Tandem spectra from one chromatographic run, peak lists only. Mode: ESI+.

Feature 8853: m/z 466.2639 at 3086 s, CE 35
dominant (over 60%)	295.1336, 449.2731
major (25 to 60%)	258.8029, 259.8080, 296.0993, 423.2940, 450.0720
minor (5 to 25%)	159.0605, 201.1867, 219.1613, 242.0834, 278.0778, 294.3661, 303.1309, 305.1277, 313.0355, 315.3436, 317.3769, 318.2956, 323.0011, 333.2711, 347.2105, 381.1164, 402.4600, 421.3604, 431.4401, 432.3919, 448.3896

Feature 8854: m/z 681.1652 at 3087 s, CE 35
dominant (over 60%)	301.1189
major (25 to 60%)	302.1179, 549.1406
minor (5 to 25%)	286.1823, 463.2038, 550.1309, 595.1715

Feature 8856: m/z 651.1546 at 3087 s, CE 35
dominant (over 60%)	271.0882
major (25 to 60%)	519.1406
minor (5 to 25%)	565.1731
trace (up to 5%)	433.0818

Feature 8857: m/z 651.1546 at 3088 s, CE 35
dominant (over 60%)	271.0933
major (25 to 60%)	519.1713
minor (5 to 25%)	272.0918, 520.2086, 565.1735

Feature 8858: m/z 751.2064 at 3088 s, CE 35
dominant (over 60%)	271.0816, 519.1398
minor (5 to 25%)	433.1555

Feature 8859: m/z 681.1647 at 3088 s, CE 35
dominant (over 60%)	301.0893
major (25 to 60%)	549.1169
minor (5 to 25%)	286.1649, 595.1926
trace (up to 5%)	463.0723, 505.1914

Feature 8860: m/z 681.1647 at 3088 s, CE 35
dominant (over 60%)	301.0887
major (25 to 60%)	302.1188, 549.1730, 550.1458
minor (5 to 25%)	286.0637, 595.1268
trace (up to 5%)	463.0573

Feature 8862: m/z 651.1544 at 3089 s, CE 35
dominant (over 60%)	271.0721
major (25 to 60%)	519.1378
minor (5 to 25%)	433.0095
trace (up to 5%)	565.1096

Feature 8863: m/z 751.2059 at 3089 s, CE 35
dominant (over 60%)	271.0584, 519.1387
minor (5 to 25%)	433.1940
trace (up to 5%)	503.2891

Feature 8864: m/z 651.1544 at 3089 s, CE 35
dominant (over 60%)	271.0830, 519.1215
minor (5 to 25%)	272.1057, 520.2121, 565.1041
trace (up to 5%)	433.0684

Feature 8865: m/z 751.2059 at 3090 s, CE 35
dominant (over 60%)	271.0766, 519.1389
minor (5 to 25%)	272.1399, 433.1289, 503.1723, 520.2126

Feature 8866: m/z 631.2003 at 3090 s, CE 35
dominant (over 60%)	323.2050, 613.2562
major (25 to 60%)	365.1774, 553.2775, 571.2094, 587.4506
minor (5 to 25%)	271.1809, 291.2249, 315.2352, 333.0304, 389.1047, 431.2922, 449.3194, 462.3085, 507.3849, 509.5112, 515.2436, 517.1640, 535.3373, 544.9733, 545.5786, 583.2954, 586.3835, 594.7626, 595.4872, 598.4338, 599.3292, 612.3371

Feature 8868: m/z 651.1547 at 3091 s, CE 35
dominant (over 60%)	271.0894, 519.1407
trace (up to 5%)	433.1785, 565.1450

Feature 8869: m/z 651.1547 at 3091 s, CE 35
dominant (over 60%)	271.1037
major (25 to 60%)	519.1277
minor (5 to 25%)	272.0832, 433.1119, 520.2345, 565.1439

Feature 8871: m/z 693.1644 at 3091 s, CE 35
dominant (over 60%)	271.0899
major (25 to 60%)	519.2468
minor (5 to 25%)	607.1827, 675.3704
trace (up to 5%)	661.3612

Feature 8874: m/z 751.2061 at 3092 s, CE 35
dominant (over 60%)	271.1129, 519.1435
major (25 to 60%)	520.2486
minor (5 to 25%)	272.1232, 433.0818, 503.3253

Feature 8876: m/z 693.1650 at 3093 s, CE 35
dominant (over 60%)	271.1400
major (25 to 60%)	519.1438
minor (5 to 25%)	607.2136, 675.2202
trace (up to 5%)	445.2410, 661.2372

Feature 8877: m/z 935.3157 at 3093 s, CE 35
dominant (over 60%)	271.0797, 433.1373, 889.1335
major (25 to 60%)	727.1462, 773.3299
minor (5 to 25%)	283.2429, 379.2460, 415.1681, 421.0692, 439.3286, 457.2604, 475.3232, 503.0474, 519.0787, 547.3050, 627.2310, 691.3340, 709.2598, 724.9244, 772.3113, 807.9354, 853.5992, 871.5290, 916.5593
trace (up to 5%)	349.0079, 397.1873, 682.8345, 917.4726

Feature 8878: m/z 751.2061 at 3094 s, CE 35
dominant (over 60%)	520.1647
major (25 to 60%)	271.0951, 272.1028, 519.1470
minor (5 to 25%)	521.1912
trace (up to 5%)	434.1046, 504.2385, 666.0450

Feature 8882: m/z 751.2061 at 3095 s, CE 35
dominant (over 60%)	271.0463, 520.1594, 521.2610
major (25 to 60%)	272.0759, 519.1349
minor (5 to 25%)	273.1541, 434.0500, 435.0920, 476.2704, 504.3455
trace (up to 5%)	433.1929, 477.1954

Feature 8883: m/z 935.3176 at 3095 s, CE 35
dominant (over 60%)	271.1578, 889.2513
major (25 to 60%)	433.1164, 727.1832, 916.4466
minor (5 to 25%)	312.9359, 403.4243, 457.0789, 565.2168, 691.3531, 708.9070, 773.2242, 783.9075, 852.9782, 868.2138, 891.6030, 898.4313, 902.2829, 918.5978
trace (up to 5%)	415.1718, 627.3605, 722.2192, 739.4128, 791.2255, 853.6760, 886.4146, 919.7312

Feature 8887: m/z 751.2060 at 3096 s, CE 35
dominant (over 60%)	271.0868, 520.2136, 521.1761
major (25 to 60%)	272.1103, 273.0964, 519.2676
minor (5 to 25%)	434.0841, 435.1140
trace (up to 5%)	433.1321, 476.1393, 504.3283, 667.2603, 735.2923

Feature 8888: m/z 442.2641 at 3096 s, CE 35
dominant (over 60%)	294.8942
major (25 to 60%)	258.8616, 292.8932, 424.7686
minor (5 to 25%)	133.0371, 145.0080, 162.8871, 258.1048, 262.0490, 262.8567, 292.2915, 423.3767, 424.0586
trace (up to 5%)	277.0448, 397.2269

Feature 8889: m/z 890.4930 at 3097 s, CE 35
dominant (over 60%)	871.9851
major (25 to 60%)	749.7379, 764.0260, 844.3190, 872.7761
minor (5 to 25%)	269.1359, 273.1381, 414.2818, 441.1810, 445.9714, 518.9461, 526.3204, 527.6997, 533.6085, 540.5592, 552.0481, 583.0675, 596.6364, 619.4896, 621.4920, 677.3643, 755.1026, 761.1232, 772.4137, 784.4332, 827.9409, 845.8607, 854.3698

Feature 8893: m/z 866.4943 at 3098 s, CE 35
dominant (over 60%)	442.3687, 519.3019, 734.1028, 776.1861, 830.5518, 843.9982, 848.3746
major (25 to 60%)	704.1109, 732.4879, 753.9933, 768.2801, 805.0335, 821.2628, 835.4890, 847.4207, 850.5292
minor (5 to 25%)	434.0972, 520.1956, 598.5099, 600.0749, 617.2419, 650.0530, 690.2117, 718.5094, 786.5129, 820.1700, 834.6298, 849.6307

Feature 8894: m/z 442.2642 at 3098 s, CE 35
dominant (over 60%)	294.9960, 424.7795
major (25 to 60%)	258.8121, 292.9639
minor (5 to 25%)	133.0287, 162.9056, 240.9943, 262.9113, 292.3262, 423.4920, 424.0934
trace (up to 5%)	262.0905, 277.0240

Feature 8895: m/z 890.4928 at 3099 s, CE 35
dominant (over 60%)	713.6096, 714.5536, 728.5190, 743.6785, 853.3739, 871.5786, 872.2762
major (25 to 60%)	332.2363, 430.1625, 481.3337, 488.2778, 503.8923, 532.0659, 582.5522, 674.0981, 696.0976, 773.8263, 792.4593, 811.6692
minor (5 to 25%)	286.1436, 549.2262, 648.1084, 652.6437, 751.9442, 761.1947, 789.7684, 854.2698

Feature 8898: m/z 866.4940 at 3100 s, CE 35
dominant (over 60%)	734.3583, 834.5038
major (25 to 60%)	399.9896, 453.3462, 457.2939, 680.4895, 683.6439, 735.7199, 751.9602, 803.7346
minor (5 to 25%)	280.2950, 301.3298, 501.5814, 598.4742, 599.8305, 600.5409, 633.7225, 689.6888, 701.3482, 719.6116, 748.7087, 778.5091, 791.6653, 806.6531, 822.3648, 830.7442, 835.3375, 848.5250

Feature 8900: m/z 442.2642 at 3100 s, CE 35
dominant (over 60%)	294.9993
major (25 to 60%)	258.9845, 262.7402, 292.8867
minor (5 to 25%)	132.9684, 162.8869, 258.3174, 292.1879, 294.3547, 423.3401
trace (up to 5%)	145.0805, 241.1140

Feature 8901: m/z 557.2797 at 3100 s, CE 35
dominant (over 60%)	313.1913, 392.2385, 539.4247
major (25 to 60%)	217.1727, 245.1511, 410.2438, 513.3277
minor (5 to 25%)	294.1237, 299.2756, 316.2914, 336.1674, 350.4203, 358.3517, 365.2308, 377.2396, 395.2247, 415.4474, 456.8730, 473.3470, 478.4111, 493.6883, 497.3965, 499.1619, 506.2382, 511.4583, 529.5505, 538.3945, 540.0759

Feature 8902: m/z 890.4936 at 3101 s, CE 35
dominant (over 60%)	878.7808
major (25 to 60%)	287.0926, 303.0322, 316.2160, 526.3033, 708.5941, 755.5701, 833.0810, 845.4233, 857.6810
minor (5 to 25%)	442.4295, 491.3658, 547.3123, 587.3806, 597.7456, 600.7819, 620.4013, 636.3442, 642.5980, 727.3596, 728.7773, 782.5354, 872.7390

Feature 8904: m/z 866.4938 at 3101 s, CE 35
dominant (over 60%)	748.8591, 848.5026
major (25 to 60%)	271.0571, 541.4995, 550.4395, 596.1644, 615.4246, 742.4127, 847.6727
minor (5 to 25%)	678.7651, 686.5475, 700.7051, 709.8989, 719.4051, 730.6317

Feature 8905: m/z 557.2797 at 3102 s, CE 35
dominant (over 60%)	313.2633, 538.7839, 539.5593
major (25 to 60%)	217.1724, 245.2096, 335.3223, 388.1915, 392.3953, 410.4433, 413.0937, 432.2772, 452.1403, 453.0363, 511.6696, 513.4418
minor (5 to 25%)	282.3454, 295.1961, 315.2115, 344.7122, 367.2064, 395.3307, 420.2490, 425.4637, 474.5000, 508.7596, 526.4877, 530.5140, 537.6534

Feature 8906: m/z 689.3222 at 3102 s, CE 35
dominant (over 60%)	671.8749
major (25 to 60%)	483.7126, 583.2156, 604.4855, 632.3414, 642.3696, 657.5218, 661.3118, 662.0921
minor (5 to 25%)	220.9565, 640.3303, 645.4770

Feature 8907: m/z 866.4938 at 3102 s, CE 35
dominant (over 60%)	705.1902
major (25 to 60%)	301.0813, 602.0905, 609.2576, 691.5372, 703.4698, 720.0915, 807.5315, 823.4492, 849.6743
minor (5 to 25%)	271.0060, 425.7065, 427.9453, 519.3909, 535.2675, 544.6758, 573.3107, 601.1697, 619.2056, 633.4657, 695.5690, 775.1647, 791.7134, 803.2698, 824.0930, 833.5776

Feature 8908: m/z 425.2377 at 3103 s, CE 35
dominant (over 60%)	407.3758
minor (5 to 25%)	145.0907, 212.9788, 230.8654, 245.1531, 249.0090, 261.1058, 266.1845, 287.0097, 291.1326, 295.1603, 302.7947, 339.8151, 365.6861, 367.3240, 379.2987, 388.9705, 409.0617
trace (up to 5%)	150.9100, 219.2543, 326.2298, 335.0245, 335.9503, 362.0916, 381.3030, 390.0487, 408.3088

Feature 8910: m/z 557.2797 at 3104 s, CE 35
dominant (over 60%)	217.0914, 313.2812, 392.1905, 511.4073, 539.4895
major (25 to 60%)	409.9881, 495.8318, 525.4902
minor (5 to 25%)	215.2686, 244.9843, 294.9125, 298.9804, 335.2623, 364.6681, 394.1223, 408.1849, 413.3489, 417.4616, 455.3608, 464.3683, 467.2440, 499.2578, 515.0093, 521.2260, 527.3412, 529.5035, 538.4495, 540.6291

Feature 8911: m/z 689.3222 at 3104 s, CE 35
dominant (over 60%)	255.2620, 645.5361, 661.3619, 671.3228
major (25 to 60%)	270.3070, 441.2538, 483.3184, 523.3296, 652.9827, 653.7725, 662.5078, 670.1115
minor (5 to 25%)	312.8739, 422.4391, 549.2770, 627.5313, 641.4374, 657.4102

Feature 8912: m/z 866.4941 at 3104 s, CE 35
dominant (over 60%)	849.4685
major (25 to 60%)	472.0878, 642.1684, 823.2832, 851.1232
minor (5 to 25%)	313.1594, 367.1337, 376.9872, 429.3758, 503.2695, 519.2125, 530.4320, 651.2553, 705.3967, 780.9048, 782.9179, 805.2750, 831.5048, 835.6788, 850.1266
trace (up to 5%)	608.4637

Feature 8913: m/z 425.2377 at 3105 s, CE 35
dominant (over 60%)	407.2342
major (25 to 60%)	389.2242, 406.3463
minor (5 to 25%)	177.1227, 200.2518, 213.2550, 219.1208, 231.1605, 248.9141, 253.1648, 257.9553, 259.0208, 286.2379, 291.0956, 303.0737, 311.0566, 313.7330, 320.9517, 347.2079, 353.1460, 360.0948, 379.0704, 388.3646, 395.4107, 397.1425, 401.9651, 408.2072, 415.9330

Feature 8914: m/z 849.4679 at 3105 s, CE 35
dominant (over 60%)	786.6773
major (25 to 60%)	271.1560, 342.1295, 519.1995, 631.3264, 716.5787, 747.8229, 804.7127, 822.5690
minor (5 to 25%)	503.1467, 507.4281, 565.1967, 806.4441, 831.2003

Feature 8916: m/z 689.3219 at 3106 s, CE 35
dominant (over 60%)	671.5188
major (25 to 60%)	238.0259, 536.0737
minor (5 to 25%)	209.1411, 597.1415, 611.2070, 613.4764, 627.4514, 645.3302, 650.5316, 657.0702, 661.2206

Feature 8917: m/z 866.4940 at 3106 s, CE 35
dominant (over 60%)	272.3017, 840.7984, 849.1836
major (25 to 60%)	283.0290, 301.3009, 391.0027, 602.5539, 666.3057, 746.1458, 821.5021, 831.0673
minor (5 to 25%)	330.7501, 515.8748, 581.2152, 801.1432

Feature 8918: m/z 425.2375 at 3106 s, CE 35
dominant (over 60%)	407.2154
minor (5 to 25%)	230.9623, 249.0623, 260.9810, 295.2470, 302.9402, 371.1154, 389.1636, 406.3994
trace (up to 5%)	379.3064

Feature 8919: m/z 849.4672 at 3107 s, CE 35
dominant (over 60%)	519.2072, 765.1458, 831.2786
major (25 to 60%)	353.1804, 373.3351, 565.4251, 650.3809, 700.6027
minor (5 to 25%)	271.2043, 302.2157, 447.2962, 525.4454, 623.4229, 792.2369, 803.6895, 804.4533

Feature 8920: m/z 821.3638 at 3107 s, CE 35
dominant (over 60%)	789.2773
major (25 to 60%)	443.2703, 551.4196
minor (5 to 25%)	502.3695, 555.2346, 723.0195

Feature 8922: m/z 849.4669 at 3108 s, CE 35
dominant (over 60%)	271.0845
major (25 to 60%)	321.2203, 343.0147, 448.4808, 485.3096, 505.9761, 518.7602, 519.4003, 520.1374, 639.6250, 763.9703, 787.4263, 798.4180, 813.4025, 831.5188
minor (5 to 25%)	239.2434, 699.4789, 707.7049, 805.7523, 814.6453

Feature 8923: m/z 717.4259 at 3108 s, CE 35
dominant (over 60%)	270.9208, 568.4309, 610.2665, 632.3331
major (25 to 60%)	313.3283, 500.9888, 541.6490, 631.1541, 673.4879, 685.2059, 689.9098, 698.9394, 700.3378, 703.5566
minor (5 to 25%)	287.2980, 354.1761

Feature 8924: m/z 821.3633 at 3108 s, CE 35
dominant (over 60%)	734.7188, 771.6418, 793.6512, 802.2527, 803.6867
major (25 to 60%)	343.3136, 785.4388, 800.2725

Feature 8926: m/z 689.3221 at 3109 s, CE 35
dominant (over 60%)	671.5809
major (25 to 60%)	238.1700, 402.0638, 420.3768, 527.4224, 543.2390, 569.3990, 641.9948, 658.4827, 672.3631
minor (5 to 25%)	335.1595, 352.1721, 457.1401, 501.2280, 524.1943, 532.4717, 574.2905, 584.2690, 618.4948, 646.5936, 655.4789, 661.5341, 662.3220

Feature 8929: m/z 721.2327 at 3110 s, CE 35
dominant (over 60%)	271.0300
major (25 to 60%)	433.0884
minor (5 to 25%)	559.2797

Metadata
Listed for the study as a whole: Petroselinum crispum, blank sample
Mass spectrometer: LTQ-FT (Thermo Fisher Scientific)
Sample: tissue: shoot; cultivar: Paramount; organism: Petroselinum crispum
Dataset: LC-MS analysis of parsley
